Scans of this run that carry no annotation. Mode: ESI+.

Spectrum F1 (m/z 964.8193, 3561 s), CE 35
strong (>30%): 885.598 584.161

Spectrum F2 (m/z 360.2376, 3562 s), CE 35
strong (>30%): 343.235 342.305 329.109 324.807 311.241 289.244 237.297
medium (5-30%): 351.263 340.762 319.341 315.990 315.273 307.144 304.238 297.323 293.213 287.172 279.032 275.059 271.306 254.835 253.210 251.294 249.058 235.208 223.225 207.038 197.142 175.182 160.941 154.907 151.116 147.123 139.162 137.127 135.105

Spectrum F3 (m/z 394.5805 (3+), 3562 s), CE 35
strong (>30%): 385.265 379.343 377.289 376.450 349.288 129.226
medium (5-30%): 352.258 309.338

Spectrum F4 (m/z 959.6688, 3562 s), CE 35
strong (>30%): 945.878 887.225 867.227 560.023
medium (5-30%): 904.695 796.926 709.722

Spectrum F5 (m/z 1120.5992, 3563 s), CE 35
strong (>30%): 888.019 745.839 730.326

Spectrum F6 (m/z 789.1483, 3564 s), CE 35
strong (>30%): 770.854 762.135 717.128 712.599 692.992 586.603 487.444
medium (5-30%): 573.133 552.271

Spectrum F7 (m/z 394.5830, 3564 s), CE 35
strong (>30%): 377.454 376.146 341.305
medium (5-30%): 378.122 359.025 349.257 345.240 311.188 295.080 180.048 142.881 124.892

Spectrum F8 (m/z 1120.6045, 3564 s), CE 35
strong (>30%): 1083.657 855.650
medium (5-30%): 990.073 401.603

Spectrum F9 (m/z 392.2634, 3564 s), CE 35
strong (>30%): 374.797 328.917 304.147 278.981 260.878 241.092 148.994 138.899
medium (5-30%): 325.018 307.351 280.197 261.840 234.268 215.167 166.819 147.074 137.093 126.858

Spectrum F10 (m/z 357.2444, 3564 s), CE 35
strong (>30%): 339.256
medium (5-30%): 321.398

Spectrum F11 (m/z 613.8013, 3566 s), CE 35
strong (>30%): 605.673 595.539 549.477 486.120 309.299
medium (5-30%): 518.529 441.217 409.151

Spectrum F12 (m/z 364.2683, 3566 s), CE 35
strong (>30%): 347.126 346.142 328.927
medium (5-30%): 323.211 317.941 314.976 312.944 312.252 303.359 291.006 279.002 272.750 264.143 256.032 255.088 250.048 243.970 231.083 223.035 207.211 187.079 170.902 169.204 163.052 156.878 137.080 117.945
weak (<5%): 242.916

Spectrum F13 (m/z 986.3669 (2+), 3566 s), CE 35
strong (>30%): 1971.598 1956.727 1820.890
medium (5-30%): 1970.215 1968.862 1964.002 1962.849 1958.204 1955.580 1949.691 1946.244 1942.569 1938.436 1932.364 1924.405 1917.265 1868.494 1853.765 1324.841
weak (<5%): 1884.785 1860.398

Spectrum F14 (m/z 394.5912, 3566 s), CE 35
strong (>30%): 377.453 376.781 263.182
medium (5-30%): 378.728 363.877 340.210 320.266 304.192 296.869 197.222 163.117 133.070 123.885

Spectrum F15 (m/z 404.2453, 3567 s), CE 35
strong (>30%): 355.369 337.038
medium (5-30%): 368.985 362.895 351.217 341.779 340.714 329.797 328.886 276.937 211.040

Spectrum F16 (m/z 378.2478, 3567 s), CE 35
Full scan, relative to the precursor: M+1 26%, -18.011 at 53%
strong (>30%): 361.193 360.127 342.801 288.941 145.042 129.076
medium (5-30%): 349.166 341.951 332.652 328.705 268.998 261.114 251.171 205.810 194.953 189.185 177.079 169.113 167.164 163.142 158.815 155.197 149.075 147.017 136.989 121.080
weak (<5%): 213.113 197.068

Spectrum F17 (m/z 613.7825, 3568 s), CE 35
strong (>30%): 492.610

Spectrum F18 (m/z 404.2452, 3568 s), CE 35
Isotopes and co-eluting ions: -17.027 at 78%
strong (>30%): 369.169 354.867 341.327 337.289
medium (5-30%): 387.051 372.927 327.270 314.270 313.268 299.083 140.955
weak (<5%): 360.143 270.014 233.070

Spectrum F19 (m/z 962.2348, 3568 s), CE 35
strong (>30%): 933.039 918.372 907.042 901.881 826.438

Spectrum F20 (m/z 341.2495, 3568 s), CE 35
strong (>30%): 313.913 299.985 297.002 281.228 267.243 257.027 205.024 195.109 137.052
medium (5-30%): 306.819 304.744 262.112 253.232 223.956 213.042 175.204 173.089 168.791 154.968 142.949 135.122 121.014

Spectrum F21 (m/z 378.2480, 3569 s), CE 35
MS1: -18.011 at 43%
strong (>30%): 361.146 360.400 333.130
medium (5-30%): 358.382 357.763 347.025 343.223 342.291 331.106 328.923 328.128 318.025 311.298 301.243 297.222 293.034 272.810 261.117 258.134 251.221 247.265 237.043 213.046 199.154 151.063 145.100 135.003 127.013 124.861
weak (<5%): 369.887 170.920 169.041 153.090

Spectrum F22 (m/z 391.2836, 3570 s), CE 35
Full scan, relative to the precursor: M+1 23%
strong (>30%): 374.900 357.151 280.090 278.957 177.118 166.995 150.077 149.052
medium (5-30%): 383.900 367.101 346.203 343.273 338.826 328.885 324.383 318.372 289.121 269.138 267.277 260.835 233.045 219.180 167.916 165.145 159.016 156.912 150.984 141.066 122.975 116.994
weak (<5%): 273.306 265.333 258.278 247.029 211.026 172.992

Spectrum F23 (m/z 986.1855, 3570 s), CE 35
strong (>30%): 943.369 815.094 732.552 537.389
medium (5-30%): 968.055 497.670

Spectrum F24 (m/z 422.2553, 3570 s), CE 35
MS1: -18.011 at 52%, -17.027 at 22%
strong (>30%): 403.952 391.033 297.225
medium (5-30%): 405.126 392.040 386.935 381.424 380.790 368.304 331.696 324.691 321.013 307.146 283.261 264.241 261.043 229.150

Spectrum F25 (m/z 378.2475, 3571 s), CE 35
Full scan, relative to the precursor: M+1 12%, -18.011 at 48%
strong (>30%): 361.249 359.371 349.334 342.875 336.704 291.345 288.977 127.055
medium (5-30%): 352.888 342.011 339.765 332.833 325.029 318.185 304.979 304.227 301.042 281.275 267.268 266.192 224.943 224.160 211.088 187.232 185.206 174.830 171.069 169.067 153.137 151.183 149.120 145.054 139.048 122.910 120.923 110.919

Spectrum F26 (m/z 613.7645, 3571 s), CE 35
strong (>30%): 566.735 519.269 516.876 451.340 410.489 294.992
medium (5-30%): 222.122 184.036

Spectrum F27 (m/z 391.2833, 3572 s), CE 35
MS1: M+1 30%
strong (>30%): 375.286 356.848 343.201 236.999 166.986 149.987 148.906
medium (5-30%): 361.117 346.205 341.151 332.378 325.132 320.207 314.347 311.228 308.712 304.054 302.925 295.820 284.794 280.186 273.326 257.801 256.798 252.234 245.039 235.190 209.088 198.805 175.895 170.892 151.077 144.978 133.135 122.922 118.864

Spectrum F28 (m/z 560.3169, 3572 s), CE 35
strong (>30%): 542.992 542.088 541.312 531.770 526.951 437.226 425.205

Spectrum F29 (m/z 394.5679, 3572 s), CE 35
strong (>30%): 377.221 376.267 364.400 363.104
medium (5-30%): 361.806 359.086 349.158 344.890 341.305 337.372 332.301 328.844 312.855 310.232 309.340 279.864 273.114 236.874 163.100

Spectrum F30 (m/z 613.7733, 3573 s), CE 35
strong (>30%): 605.202 596.403 577.433 569.122 462.691
medium (5-30%): 595.322 525.289 471.510 421.173 364.114 309.002 296.917 280.038 253.131

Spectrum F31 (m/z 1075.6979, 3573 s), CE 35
strong (>30%): 410.661 321.159

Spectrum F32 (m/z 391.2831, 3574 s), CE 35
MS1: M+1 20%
strong (>30%): 375.126 374.093 357.078 342.729 335.750 329.297 279.970 176.959 149.850 148.936
medium (5-30%): 361.273 347.863 340.944 334.240 333.327 325.266 308.065 304.142 279.016 220.936 219.275 196.790 186.947 184.953 167.045 144.010 141.115 115.002

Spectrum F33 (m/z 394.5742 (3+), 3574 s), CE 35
strong (>30%): 377.020 376.182
medium (5-30%): 1139.072 917.892 909.406 701.061 344.879 341.378 327.123 278.857 270.971 257.265 229.515 195.293 173.158 149.332 130.060

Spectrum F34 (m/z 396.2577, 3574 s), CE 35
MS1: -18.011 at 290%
strong (>30%): 378.875 378.041 354.410 339.991 261.240 180.064 137.003
medium (5-30%): 373.146 368.300 365.780 360.279 308.170 282.892 177.844 153.025

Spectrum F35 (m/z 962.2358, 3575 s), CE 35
strong (>30%): 941.972 934.594 915.532 865.749 739.742 730.217 580.827
medium (5-30%): 962.240 923.483 693.437

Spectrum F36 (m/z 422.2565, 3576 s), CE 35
strong (>30%): 405.294 404.333 401.345 373.113 369.372 351.036 343.004 337.181 319.130 279.217 225.231 155.056 130.932
medium (5-30%): 364.358 332.951 331.159 317.006 311.113 195.027 171.163 133.087

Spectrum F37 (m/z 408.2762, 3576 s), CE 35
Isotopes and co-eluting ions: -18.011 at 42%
strong (>30%): 391.464 390.269 377.274 363.359 358.890 307.283 181.088 174.936
medium (5-30%): 373.118 278.314 269.249 227.239

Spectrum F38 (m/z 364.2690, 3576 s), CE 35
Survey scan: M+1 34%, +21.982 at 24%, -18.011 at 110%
strong (>30%): 346.207
medium (5-30%): 347.208 333.091 329.135 315.388 300.183 295.296 290.089 287.709 286.100 281.086 277.722 272.743 265.167 260.234 243.105 234.908 201.031 184.914 174.828 159.145 156.970 126.976 121.155 118.899 109.078
weak (<5%): 318.145

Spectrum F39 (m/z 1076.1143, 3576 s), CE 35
strong (>30%): 971.293

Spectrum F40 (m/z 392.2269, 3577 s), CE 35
strong (>30%): 375.048 374.154 341.392 329.407 279.941 261.911 166.927 149.968 148.843
medium (5-30%): 356.756 355.870 354.344 343.090 325.294 314.962 310.114 303.084 290.010 286.752 278.930 268.905 249.314 247.163 243.219 234.022 216.923 214.896 173.155 171.154 168.103 165.096 155.963 155.080 151.098 141.041 134.987

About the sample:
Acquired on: LTQ-FT (Thermo Fisher Scientific)
Sample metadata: a blank or control run
Title: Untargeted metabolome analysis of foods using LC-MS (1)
